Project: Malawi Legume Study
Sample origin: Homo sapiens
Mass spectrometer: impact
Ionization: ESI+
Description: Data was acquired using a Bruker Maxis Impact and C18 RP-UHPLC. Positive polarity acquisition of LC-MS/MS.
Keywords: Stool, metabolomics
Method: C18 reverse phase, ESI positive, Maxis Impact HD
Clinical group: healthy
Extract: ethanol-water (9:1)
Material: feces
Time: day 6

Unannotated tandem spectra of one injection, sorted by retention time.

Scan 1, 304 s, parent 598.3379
99.9885 <6>
162.0555 <47>
162.1162 <6>
203.0086 <6>
207.9869 <6>
208.0597 <100>
209.0638 <10>
239.0860 <6>
325.8777 <9>
340.7338 <6>
341.3033 <22>
342.3056 <7>
355.2608 <17>
369.0080 <5>
411.3330 <6>
437.2015 <13>
457.7108 <6>
537.0197 <6>
538.0369 <6>
550.1347 <6>
552.7783 <6>
565.1843 <6>

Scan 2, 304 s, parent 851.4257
136.9219 <12>
141.0206 <9>
156.8850 <12>
205.0540 <9>
214.8788 <10>
247.0455 <9>
280.9579 <11>
291.2804 <13>
437.1910 <100>
438.1996 <29>
458.4306 <10>
520.3577 <11>
521.5214 <14>
534.1080 <10>
550.1446 <9>
578.7861 <9>
609.3284 <9>
622.0281 <11>
734.3290 <10>
769.1407 <11>
811.0850 <9>
828.9864 <9>

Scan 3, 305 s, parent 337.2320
84.0822 <15>
134.0629 <16>
173.1332 <17>
184.0714 <12>
201.1010 <15>
203.1773 <17>
220.8819 <12>
237.1427 <12>
253.0301 <14>
254.1067 <12>
259.8642 <13>
280.1736 <16>
302.9612 <20>
308.0263 <12>
310.8875 <13>
314.9545 <17>
318.2394 <16>
318.2943 <12>
319.1768 <28>
331.2119 <20>
335.1507 <12>
337.2334 <100>

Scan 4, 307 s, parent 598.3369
141.0178 <11>
162.0539 <53>
163.0589 <7>
190.0462 <25>
197.1281 <7>
207.9788 <8>
208.0588 <100>
209.0623 <30>
270.1142 <7>
273.1836 <7>
311.1440 <8>
341.3026 <17>
355.2657 <62>
356.2651 <28>
373.2765 <9>
424.2250 <8>
434.0685 <8>
480.8337 <8>
486.9665 <7>
508.5628 <8>
576.0632 <8>
583.3361 <7>

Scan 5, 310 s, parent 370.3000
84.0847 <48>
85.0329 <86>
88.9863 <44>
110.9921 <44>
132.0125 <100>
163.0000 <44>
260.0462 <44>
292.9575 <39>
297.9911 <96>
298.2011 <39>
298.9889 <49>
308.9879 <39>
324.1967 <84>
327.9659 <47>
329.0049 <52>
333.9473 <64>
348.0092 <81>
350.7097 <43>
357.4375 <84>
360.0133 <73>
368.2716 <55>
368.3390 <52>

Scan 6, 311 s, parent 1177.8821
195.1374 <2>
275.2002 <3>
339.2671 <3>
357.2783 <100>
358.2808 <24>
359.2858 <3>
375.2899 <8>
785.5950 <26>
786.6016 <12>
787.6006 <5>

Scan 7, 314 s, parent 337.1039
100.0720 <3>
117.1081 <3>
127.0811 <3>
129.1396 <3>
150.0627 <2>
182.0313 <3>
187.0968 <2>
194.1113 <2>
201.1479 <2>
211.0833 <2>
215.0549 <2>
238.1055 <3>
282.9014 <2>
293.9628 <2>
294.9678 <2>
302.1003 <2>
311.1981 <3>
318.0848 <2>
323.3281 <3>
331.2060 <2>
335.2145 <4>
337.1009 <100>

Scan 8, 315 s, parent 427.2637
81.0732 <4>
99.0447 <3>
121.0317 <5>
130.0849 <5>
142.0324 <5>
149.1360 <4>
165.0943 <4>
182.9922 <5>
232.9968 <4>
254.2452 <9>
255.9379 <4>
285.2408 <100>
286.1994 <4>
286.2434 <28>
287.2557 <8>
310.8947 <4>
327.1920 <4>
365.2042 <4>
366.2086 <4>
385.9919 <5>
408.2486 <29>
427.2607 <6>

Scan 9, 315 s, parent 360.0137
75.0588 <7>
81.0724 <7>
85.0304 <34>
99.1171 <6>
109.0995 <6>
145.1031 <6>
161.0559 <8>
162.1407 <6>
185.9428 <6>
215.9934 <7>
227.9368 <7>
228.0157 <6>
298.1048 <6>
299.2146 <12>
303.1250 <7>
327.2299 <6>
329.1388 <8>
338.7152 <6>
341.2531 <11>
358.1270 <9>
358.2412 <7>
358.2929 <100>

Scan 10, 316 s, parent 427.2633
85.1024 <4>
133.1064 <3>
192.9538 <2>
221.0650 <2>
234.0380 <3>
237.0605 <3>
253.1043 <2>
254.2445 <8>
255.2481 <3>
275.0100 <2>
285.2040 <4>
285.2402 <100>
286.2428 <13>
298.7545 <3>
344.0453 <3>
365.2058 <5>
378.9853 <3>
406.6967 <3>
408.2475 <8>
409.2581 <8>
409.8042 <2>
427.2678 <5>

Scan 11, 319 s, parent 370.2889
84.0812 <64>
85.0309 <90>
129.1033 <82>
130.0850 <43>
132.0134 <40>
140.1137 <39>
144.0991 <42>
147.1161 <54>
188.9139 <42>
213.9932 <42>
249.1808 <40>
268.2665 <100>
285.9426 <65>
312.2694 <40>
322.1787 <43>
350.2223 <43>
351.0100 <44>
355.2986 <49>
358.0145 <74>
360.0125 <44>
368.1872 <75>
370.2880 <74>

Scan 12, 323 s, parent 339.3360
81.0721 <5>
86.1004 <26>
99.0733 <5>
103.1228 <4>
188.9143 <4>
199.1501 <5>
210.9656 <4>
251.0071 <4>
279.2178 <4>
281.1358 <5>
293.1088 <4>
301.1295 <5>
304.8278 <4>
305.0079 <4>
309.1675 <13>
309.2282 <5>
324.0135 <4>
326.6527 <4>
328.2224 <4>
337.1042 <53>
337.2362 <5>
339.3358 <100>

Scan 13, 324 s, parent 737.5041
177.0079 <4>
184.0703 <15>
215.0662 <3>
258.0400 <3>
272.1628 <3>
303.0680 <3>
445.0372 <3>
451.2341 <3>
454.8669 <3>
525.0878 <3>
529.4655 <4>
563.3849 <3>
566.8492 <4>
572.0306 <3>
605.2811 <4>
610.0120 <3>
643.4471 <3>
666.4102 <3>
675.1053 <3>
734.5067 <4>
734.5837 <10>
737.5040 <100>

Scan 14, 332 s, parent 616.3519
227.9242 <61>
229.9199 <46>
243.9385 <61>
244.9249 <37>
245.9355 <100>
246.9186 <72>
247.9317 <100>
269.9354 <40>
285.9486 <36>
287.9471 <83>
288.9313 <36>
309.9459 <51>
311.9443 <55>
331.9557 <64>
349.9659 <35>
351.9520 <46>
391.9677 <42>
393.9729 <48>
475.9872 <49>
477.9871 <56>
540.0068 <74>
558.0189 <41>

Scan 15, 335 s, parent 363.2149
86.0951 <17>
101.0620 <7>
123.0767 <8>
133.0997 <7>
163.1055 <6>
165.0986 <16>
241.0609 <8>
247.9288 <7>
278.1411 <6>
305.1515 <8>
305.2466 <6>
330.1439 <9>
330.8232 <7>
337.3236 <8>
347.2487 <8>
348.3196 <14>
348.4319 <8>
353.7413 <7>
354.7484 <6>
359.2525 <9>
361.3189 <18>
363.2137 <100>

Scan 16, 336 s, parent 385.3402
84.0833 <9>
95.0905 <17>
109.1015 <12>
129.1038 <21>
130.0901 <18>
135.8970 <9>
141.0211 <9>
147.1168 <13>
165.0307 <10>
165.0940 <7>
231.0170 <8>
241.9944 <8>
258.1867 <8>
283.0806 <9>
283.2429 <13>
320.2597 <8>
341.6761 <8>
367.8345 <8>
377.1863 <10>
380.9670 <12>
383.3132 <26>
385.3444 <100>

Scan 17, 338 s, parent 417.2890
79.0573 <3>
106.0507 <32>
107.0516 <3>
113.0948 <4>
116.0341 <5>
135.1161 <4>
145.0599 <31>
163.0726 <30>
237.2206 <26>
238.2246 <4>
238.2460 <4>
255.2321 <3>
266.2454 <12>
284.2553 <8>
294.2480 <8>
312.2519 <100>
313.2554 <22>
381.2762 <7>
382.2743 <4>
399.2247 <5>
399.2838 <55>
400.2854 <9>

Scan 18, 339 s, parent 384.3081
84.0831 <50>
85.0313 <69>
87.0429 <39>
93.0724 <47>
100.1172 <50>
110.1044 <41>
129.1020 <41>
133.1037 <45>
135.9945 <48>
174.9855 <45>
178.9677 <42>
257.1499 <47>
284.2458 <44>
303.2798 <42>
325.1155 <50>
325.2366 <50>
331.7018 <52>
339.0020 <45>
361.0250 <47>
367.3388 <66>
368.3144 <58>
382.3181 <100>

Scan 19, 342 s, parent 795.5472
173.0052 <2>
184.0738 <4>
233.1258 <3>
264.2731 <3>
327.3110 <3>
348.2841 <3>
437.1436 <3>
538.5118 <2>
538.5494 <5>
539.5287 <3>
564.0823 <3>
564.3782 <3>
592.0270 <2>
599.9100 <3>
659.1584 <2>
735.3477 <3>
746.9993 <3>
756.4416 <3>
757.3951 <3>
780.8710 <3>
792.4091 <3>
795.5469 <100>

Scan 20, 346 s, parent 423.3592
85.0288 <10>
86.9427 <12>
109.0760 <10>
128.1170 <8>
163.1222 <8>
164.9813 <12>
189.1657 <11>
196.9485 <10>
208.1413 <8>
227.1439 <10>
287.2062 <10>
299.1422 <12>
310.3273 <11>
335.3079 <8>
359.2075 <8>
379.2044 <12>
404.3670 <15>
405.3441 <32>
406.2831 <10>
406.3510 <18>
421.3385 <18>
423.3602 <100>

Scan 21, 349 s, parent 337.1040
123.1170 <3>
124.0774 <6>
149.1000 <10>
177.1537 <3>
195.0616 <5>
196.0537 <4>
230.1584 <6>
264.1566 <4>
287.1103 <3>
295.1156 <3>
308.1290 <4>
314.1390 <5>
317.2609 <4>
317.2912 <10>
318.2867 <4>
322.3125 <19>
331.2263 <4>
333.0402 <5>
333.9401 <3>
335.2529 <4>
335.3028 <9>
337.1028 <100>

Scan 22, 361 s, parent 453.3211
155.0082 <5>
198.0522 <3>
216.0608 <4>
239.2336 <3>
282.2776 <9>
283.2792 <2>
313.2729 <100>
314.2753 <19>
366.2599 <3>
393.2429 <5>
394.2351 <4>
432.3937 <3>
436.2766 <16>
437.2848 <4>

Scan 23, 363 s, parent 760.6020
104.1075 <3>
136.1249 <4>
184.0720 <100>
185.0714 <9>
186.0773 <3>
192.0957 <3>
211.1014 <4>
251.0972 <3>
299.1466 <7>
394.3406 <3>
421.2276 <3>
431.3018 <3>
450.2530 <3>
583.1882 <3>
597.7234 <3>
617.0540 <3>
621.2621 <3>
622.0235 <5>
638.5861 <3>
727.4676 <3>
758.5333 <4>
758.5934 <3>

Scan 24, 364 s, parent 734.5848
163.0643 <3>
184.0702 <100>
218.9214 <6>
239.2345 <4>
252.1008 <3>
313.2788 <3>
409.0476 <4>
416.6542 <3>
424.7193 <5>
478.7519 <3>
496.3455 <4>
523.0595 <5>
590.2120 <4>
595.7703 <4>
609.9919 <4>
610.6985 <5>
657.1752 <3>
695.0117 <4>
726.2307 <3>
731.6044 <7>
732.1685 <4>
734.5759 <41>

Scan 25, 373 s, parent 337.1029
119.0886 <8>
207.0971 <6>
209.1007 <8>
212.9449 <6>
214.8587 <7>
240.1705 <4>
253.0713 <7>
268.3047 <5>
275.9649 <8>
292.1730 <9>
293.9809 <7>
303.1558 <7>
319.3089 <11>
320.3104 <4>
335.2148 <8>
335.2561 <5>
337.1048 <100>

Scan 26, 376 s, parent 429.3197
85.0293 <12>
115.0392 <11>
121.1032 <11>
137.1436 <8>
144.1045 <10>
198.9606 <8>
210.9690 <8>
221.1180 <12>
226.9562 <10>
228.0459 <10>
228.9769 <9>
326.2641 <11>
358.2173 <8>
359.1486 <9>
376.2295 <10>
393.2455 <9>
395.2872 <12>
413.3083 <12>
426.2841 <8>
426.3583 <11>
427.3572 <37>
429.3199 <100>

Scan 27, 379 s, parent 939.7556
321.2092 <10>
339.2197 <38>
340.2215 <7>
345.2374 <10>
357.2309 <43>
358.2334 <10>
375.2402 <19>
376.2455 <4>
639.4884 <100>
640.4911 <39>
641.4941 <8>

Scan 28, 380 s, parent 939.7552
321.2095 <10>
322.2110 <2>
339.2197 <41>
340.2239 <9>
345.2365 <9>
357.2309 <45>
358.2328 <9>
375.2419 <20>
376.2428 <4>
639.4888 <100>
640.4923 <38>
641.4940 <10>

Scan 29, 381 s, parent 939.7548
126.0553 <2>
321.2087 <10>
323.2375 <3>
339.1213 <2>
339.2206 <39>
340.2275 <6>
345.2398 <5>
357.2314 <44>
358.2364 <7>
375.2399 <20>
376.2366 <6>
639.4864 <100>
640.4949 <46>
641.4636 <5>
641.4972 <7>
644.0082 <2>

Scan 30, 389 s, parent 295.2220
86.0065 <11>
93.0722 <7>
97.1036 <9>
121.0984 <7>
123.0270 <13>
130.0874 <8>
144.0995 <9>
161.0908 <10>
178.0510 <9>
183.1389 <13>
197.0567 <8>
226.9414 <8>
237.1631 <7>
255.0648 <8>
256.2660 <7>
271.0858 <8>
271.1548 <11>
278.2357 <9>
279.2317 <7>
293.2032 <9>
293.7201 <11>
295.2198 <100>

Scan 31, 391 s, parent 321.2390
107.8946 <4>
125.0965 <5>
151.0389 <4>
163.0065 <5>
165.0060 <2>
167.0113 <5>
171.9361 <3>
228.2157 <5>
238.1053 <3>
251.9799 <3>
262.9654 <2>
266.2251 <3>
273.1099 <2>
319.2043 <3>
319.3158 <11>
321.2364 <100>

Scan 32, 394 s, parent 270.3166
123.1120 <7>
141.1690 <7>
149.0111 <5>
173.1081 <6>
184.0739 <4>
187.1409 <6>
190.9630 <5>
238.1567 <5>
246.9016 <5>
270.3140 <100>

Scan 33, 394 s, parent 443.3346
76.0750 <4>
109.1012 <5>
116.0585 <4>
141.0186 <4>
156.0750 <7>
158.0708 <6>
165.0558 <6>
165.0910 <11>
182.0826 <8>
218.0614 <4>
260.2050 <4>
265.1342 <4>
317.1998 <5>
360.0980 <4>
361.3012 <6>
364.9042 <4>
404.3694 <6>
409.1655 <4>
441.0347 <4>
441.3333 <6>
441.3744 <6>
443.3340 <100>

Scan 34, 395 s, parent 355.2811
81.0723 <16>
86.0967 <6>
99.0641 <8>
117.1010 <5>
131.0941 <7>
144.0359 <7>
187.1526 <6>
216.1431 <12>
224.9378 <5>
251.8488 <6>
331.2966 <13>
333.3108 <10>
338.3057 <6>
338.3478 <17>
339.3474 <6>
347.7606 <8>
349.3114 <6>
353.2771 <5>
353.3453 <5>
355.2821 <100>

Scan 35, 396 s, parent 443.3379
111.1192 <5>
116.0692 <3>
136.0781 <4>
141.0125 <4>
148.9102 <3>
181.1755 <3>
187.0585 <3>
199.1500 <3>
219.0981 <4>
261.2787 <4>
274.0746 <4>
279.0609 <3>
317.1963 <8>
343.1385 <3>
389.1640 <5>
401.2282 <5>
401.9134 <5>
420.8035 <4>
426.3044 <4>
440.3037 <3>
441.3132 <6>
443.3332 <100>

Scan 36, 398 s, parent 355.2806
77.0108 <4>
81.0727 <4>
100.0662 <5>
112.0777 <5>
117.0923 <3>
119.0859 <5>
151.1487 <5>
158.0115 <4>
167.0185 <4>
184.0711 <4>
190.1384 <5>
209.2083 <4>
209.9428 <5>
243.0926 <3>
263.2166 <4>
296.3008 <4>
317.0013 <4>
331.3014 <9>
337.2820 <8>
338.3332 <6>
342.0320 <6>
355.2814 <100>

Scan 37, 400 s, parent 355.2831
95.0854 <12>
107.0889 <10>
109.1019 <25>
111.1170 <8>
119.0858 <12>
121.0999 <12>
137.1307 <19>
139.1116 <14>
163.1502 <8>
165.1607 <9>
175.1308 <13>
217.1891 <8>
245.2258 <41>
246.2264 <8>
263.2368 <87>
264.2410 <31>
304.9936 <9>
315.8525 <9>
337.2738 <38>
338.2655 <16>
340.2826 <9>
355.2779 <100>

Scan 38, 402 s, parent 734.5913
98.9836 <2>
124.9989 <5>
162.1419 <3>
182.8011 <2>
184.0246 <3>
184.0719 <100>
185.0736 <9>
280.2678 <2>
313.2706 <3>
417.3403 <4>
421.3172 <2>
604.3254 <2>
732.5702 <3>

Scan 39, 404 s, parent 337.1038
84.0820 <6>
91.0550 <4>
95.0903 <5>
163.1470 <5>
175.1451 <3>
182.8949 <4>
203.0554 <5>
219.2080 <5>
280.1224 <9>
310.2473 <5>
313.1609 <5>
313.7732 <5>
319.2660 <4>
321.1692 <4>
331.7971 <3>
335.2690 <15>
335.3255 <4>
337.1029 <100>

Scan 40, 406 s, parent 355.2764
100.0763 <100>
101.0766 <6>
113.1327 <7>
134.0086 <6>
137.1355 <7>
169.1026 <6>
184.0739 <6>
195.0262 <5>
204.0677 <6>
245.2241 <10>
263.2363 <9>
264.9020 <5>
268.1312 <6>
285.1804 <6>
295.1565 <5>
309.7903 <6>
313.2879 <7>
331.3021 <17>
335.1970 <10>
338.3351 <7>
339.3455 <6>
340.3547 <5>

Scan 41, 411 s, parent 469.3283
140.0708 <16>
155.0075 <26>
173.0195 <9>
225.0373 <8>
229.0430 <9>
263.9087 <10>
284.1935 <10>
299.2548 <30>
312.3273 <9>
337.1017 <8>
349.2208 <10>
357.1404 <9>
369.2711 <30>
370.2607 <8>
410.1562 <8>
412.1495 <9>
466.3306 <38>
466.3670 <9>
467.3202 <10>
467.4225 <16>
467.8188 <14>
469.3324 <100>

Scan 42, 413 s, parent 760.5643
124.9999 <2>
184.0716 <100>
185.0729 <5>
475.1767 <2>
756.5466 <2>
758.5699 <6>

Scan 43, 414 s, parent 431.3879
85.0319 <74>
90.9818 <64>
145.0583 <28>
145.0813 <28>
148.0333 <54>
158.0601 <38>
164.0792 <29>
165.0679 <27>
165.0877 <100>
165.1120 <45>
210.1204 <28>
259.0227 <36>
298.2740 <35>
326.2582 <41>
327.2755 <58>
331.2139 <28>
369.3217 <49>
411.1629 <27>
411.2606 <35>
422.2987 <34>
429.3369 <31>
429.3778 <74>

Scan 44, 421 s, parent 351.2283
91.0547 <11>
95.0882 <9>
167.1092 <5>
182.1109 <6>
184.0732 <19>
187.1470 <5>
224.1684 <9>
231.1342 <6>
235.1352 <7>
264.2648 <13>
287.2012 <6>
292.0303 <6>
310.1201 <7>
310.8931 <6>
313.2035 <15>
321.2881 <6>
328.7523 <7>
331.2139 <15>
333.2963 <12>
349.1775 <6>
349.3264 <16>
351.2266 <100>

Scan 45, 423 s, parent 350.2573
97.1036 <11>
112.9928 <10>
117.0683 <10>
167.0173 <16>
177.1568 <12>
184.0780 <37>
185.0800 <10>
192.0752 <24>
239.2298 <10>
240.1535 <14>
267.9844 <13>
295.1264 <11>
313.2214 <16>
313.2657 <13>
322.2049 <11>
327.1456 <11>
331.2092 <45>
331.2860 <9>
348.3444 <8>
350.2573 <100>

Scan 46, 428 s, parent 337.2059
95.0869 <17>
122.0544 <17>
140.9807 <17>
148.0808 <14>
151.0065 <19>
160.9740 <20>
172.9832 <13>
189.0066 <25>
193.1021 <19>
193.1367 <23>
216.0270 <17>
226.0431 <14>
227.0336 <15>
247.1866 <21>
266.0791 <18>
280.1555 <15>
292.2531 <15>
307.2729 <15>
314.1027 <15>
322.3131 <17>
335.2740 <17>
337.2094 <100>

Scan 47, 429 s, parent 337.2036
139.0054 <38>
142.0390 <37>
144.9965 <39>
174.9901 <100>
176.9787 <35>
182.9940 <38>
189.0029 <55>
193.0519 <50>
199.1971 <34>
201.0081 <48>
202.1011 <30>
209.0806 <40>
225.0394 <66>
227.0398 <51>
229.0298 <36>
239.0515 <35>
241.0507 <30>
250.1031 <31>
292.2575 <38>
319.3103 <36>
335.1570 <82>
335.2176 <46>

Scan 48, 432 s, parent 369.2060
76.0277 <28>
81.0711 <29>
86.0608 <20>
96.0899 <20>
102.0585 <32>
104.0690 <21>
109.1050 <25>
111.1185 <24>
151.0695 <18>
153.0728 <23>
179.0729 <24>
184.0691 <19>
189.1629 <20>
190.1086 <25>
251.1091 <36>
276.9708 <28>
310.3200 <21>
329.1274 <23>
332.2181 <22>
361.8015 <23>
367.2043 <34>
369.2050 <100>

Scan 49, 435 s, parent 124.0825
83.0633 <100>
115.9627 <47>

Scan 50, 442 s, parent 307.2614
81.0733 <34>
85.1076 <9>
93.0710 <11>
95.0881 <44>
96.0893 <8>
109.1028 <14>
111.1253 <10>
121.0992 <11>
123.1107 <11>
135.1195 <10>
137.1356 <13>
151.1465 <23>
165.8735 <9>
174.1395 <10>
191.1474 <12>
195.1351 <25>
196.9151 <8>
232.1272 <12>
237.9168 <8>
262.2657 <8>
289.2590 <14>
307.2579 <100>

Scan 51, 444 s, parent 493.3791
104.0157 <8>
116.0736 <9>
135.0248 <11>
186.1205 <9>
187.1276 <8>
195.1291 <7>
196.1402 <20>
204.1393 <19>
205.1421 <13>
206.1133 <7>
334.2639 <24>
335.2743 <60>
335.7027 <8>
335.7782 <14>
336.2753 <28>
336.7816 <23>
337.2830 <10>
353.2521 <8>
357.2789 <8>
381.2299 <12>
491.3814 <9>
493.3765 <100>

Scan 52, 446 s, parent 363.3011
90.9794 <7>
101.0612 <5>
121.0759 <5>
158.9654 <5>
189.0107 <5>
226.9463 <4>
240.1506 <6>
242.1244 <4>
243.0984 <4>
300.1656 <6>
320.3083 <5>
345.2812 <8>
346.2706 <5>
347.2911 <4>
353.2865 <8>
361.2810 <7>
363.3006 <100>

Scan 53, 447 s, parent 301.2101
81.0668 <1>
83.0895 <1>
84.0913 <1>
91.0648 <1>
97.0999 <1>
98.1028 <1>
110.1067 <2>
121.1004 <1>
128.1572 <1>
222.1249 <1>
222.2037 <1>
240.2449 <6>
241.2386 <2>
257.2437 <2>
258.2503 <10>
259.2542 <5>
268.3013 <1>
272.0902 <1>
276.2588 <7>
277.2593 <1>
282.1685 <1>
301.2113 <100>

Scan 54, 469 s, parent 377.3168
81.0736 <4>
85.0968 <7>
134.0850 <6>
136.0983 <4>
149.1077 <9>
154.1615 <5>
155.0101 <10>
161.1093 <5>
163.0847 <4>
181.0962 <6>
200.8747 <6>
207.1117 <5>
218.9299 <5>
243.1008 <4>
274.0903 <5>
316.2845 <5>
331.3082 <6>
359.3116 <18>
360.2969 <11>
370.3002 <5>
375.1944 <5>
377.3137 <100>

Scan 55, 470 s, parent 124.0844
83.0640 <9>
115.9675 <4>
116.9728 <5>
124.0865 <100>

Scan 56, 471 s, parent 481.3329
140.0682 <8>
142.0260 <7>
153.9951 <7>
156.0502 <7>
165.1655 <7>
183.1172 <8>
194.1172 <8>
208.1354 <9>
257.1982 <8>
310.3127 <11>
313.2723 <33>
339.1842 <7>
339.2278 <100>
339.3125 <8>
340.2296 <30>
341.2336 <8>
400.3220 <8>
437.2575 <7>
449.2761 <8>
465.1763 <6>
478.3504 <7>
479.3513 <24>

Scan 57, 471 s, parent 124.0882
108.0427 <4>
115.9623 <8>
116.9726 <3>
124.0865 <100>

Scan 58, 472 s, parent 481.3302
81.0725 <4>
135.1190 <4>
148.0820 <3>
165.0885 <11>
173.0833 <3>
226.9491 <3>
243.0806 <3>
310.3050 <4>
313.2741 <13>
338.2023 <4>
339.2292 <100>
339.2905 <3>
340.1887 <4>
340.2338 <16>
340.3121 <3>
355.2249 <3>
385.3493 <4>
478.1720 <3>
478.3386 <6>
479.2792 <3>
479.3780 <4>
481.3318 <36>

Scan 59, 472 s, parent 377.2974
90.9636 <52>
136.9977 <32>
151.0911 <54>
155.0105 <100>
163.0880 <48>
163.1236 <64>
184.0709 <68>
207.1731 <34>
244.8959 <40>
282.0809 <42>
308.9437 <40>
324.2497 <40>
336.8980 <38>
375.2482 <76>
375.2987 <66>
375.3688 <32>

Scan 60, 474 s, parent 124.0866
83.0631 <5>
116.9740 <8>
124.0882 <100>

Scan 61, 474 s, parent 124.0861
97.0882 <2>
124.0871 <100>

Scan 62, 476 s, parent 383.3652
81.0710 <37>
82.9442 <33>
83.0816 <45>
84.0830 <42>
85.1049 <50>
93.0692 <32>
116.0683 <55>
121.0975 <38>
135.1031 <40>
147.1158 <48>
149.1346 <100>
161.1332 <73>
165.1634 <47>
175.1450 <38>
178.1774 <48>
203.1747 <42>
257.2190 <48>
268.7725 <77>
271.2351 <68>
273.2522 <32>
275.2428 <38>
340.3070 <50>

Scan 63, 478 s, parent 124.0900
83.0505 <4>
84.0624 <5>
115.9672 <5>
116.9706 <5>
124.0878 <100>
